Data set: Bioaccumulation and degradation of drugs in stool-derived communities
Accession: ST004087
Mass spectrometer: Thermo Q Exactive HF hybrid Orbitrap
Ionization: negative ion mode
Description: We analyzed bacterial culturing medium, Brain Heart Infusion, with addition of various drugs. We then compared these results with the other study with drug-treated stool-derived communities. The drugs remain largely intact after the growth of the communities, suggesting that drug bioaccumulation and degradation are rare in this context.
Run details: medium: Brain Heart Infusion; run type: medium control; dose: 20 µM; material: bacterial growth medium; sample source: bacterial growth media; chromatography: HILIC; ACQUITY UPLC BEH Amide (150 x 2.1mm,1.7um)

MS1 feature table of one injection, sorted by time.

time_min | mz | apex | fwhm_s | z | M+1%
0.92 | 142.050 | 4.3e5 | 13 | - | -
0.92 | 181.098 | 3.6e5 | 5 | - | -
0.92 | 182.028 | 3.3e5 | 11 | - | -
0.92 | 156.066 | 3.2e5 | 16 | - | -
0.92 | 119.034 | 2.6e5 | 7 | - | -
0.92 | 209.000 | 2.5e5 | 4 | - | -
0.92 | 306.110 | 2.3e5 | 4 | - | -
0.92 | 189.096 | 2.2e5 | 8 | - | -
0.92 | 308.081 | 1.9e5 | 6 | - | -
0.92 | 209.066 | 1.7e5 | 4 | - | -
0.92 | 174.048 | 1.6e5 | 5 | - | -
0.92 | 537.166 | 1.5e5 | 5 | - | -
0.92 | 355.020 | 1.5e5 | 8 | - | -
0.92 | 333.018 | 1.4e5 | 7 | - | -
0.92 | 335.152 | 1.4e5 | 2 | - | -
0.92 | 237.035 | 1.3e5 | 3 | - | -
0.92 | 175.024 | 1.3e5 | 2 | - | -
0.92 | 351.009 | 1.3e5 | 5 | - | -
0.93 | 190.076 | 1.5e6 | 3 | - | -
0.93 | 275.104 | 1.3e6 | 4 | - | -
0.93 | 158.045 | 1.1e6 | 8 | - | -
0.93 | 505.230 | 9.6e5 | 5 | 1 | 22
0.93 | 186.040 | 8.5e5 | 7 | - | -
0.93 | 247.099 | 8.2e5 | 3 | - | -
0.93 | 271.095 | 6.9e5 | 4 | - | -
0.93 | 277.096 | 5.8e5 | 6 | - | -
0.93 | 197.129 | 5.1e5 | 6 | - | -
0.93 | 242.117 | 4.8e5 | 5 | - | -
0.93 | 477.246 | 3.0e5 | 3 | - | -
0.93 | 517.231 | 2.7e5 | 4 | - | -
0.93 | 792.477 | 2.7e5 | 3 | - | -
0.93 | 502.232 | 2.4e5 | 4 | - | -
0.93 | 207.008 | 2.3e5 | 4 | - | -
0.93 | 271.040 | 2.2e5 | 4 | - | -
0.93 | 596.331 | 2.1e5 | 4 | - | -
0.93 | 264.037 | 2.0e5 | 3 | - | -
0.93 | 256.119 | 1.9e5 | 3 | - | -
0.93 | 181.995 | 1.6e5 | 8 | - | -
0.93 | 170.045 | 1.5e5 | 3 | - | -
0.93 | 239.015 | 1.5e5 | 6 | - | -
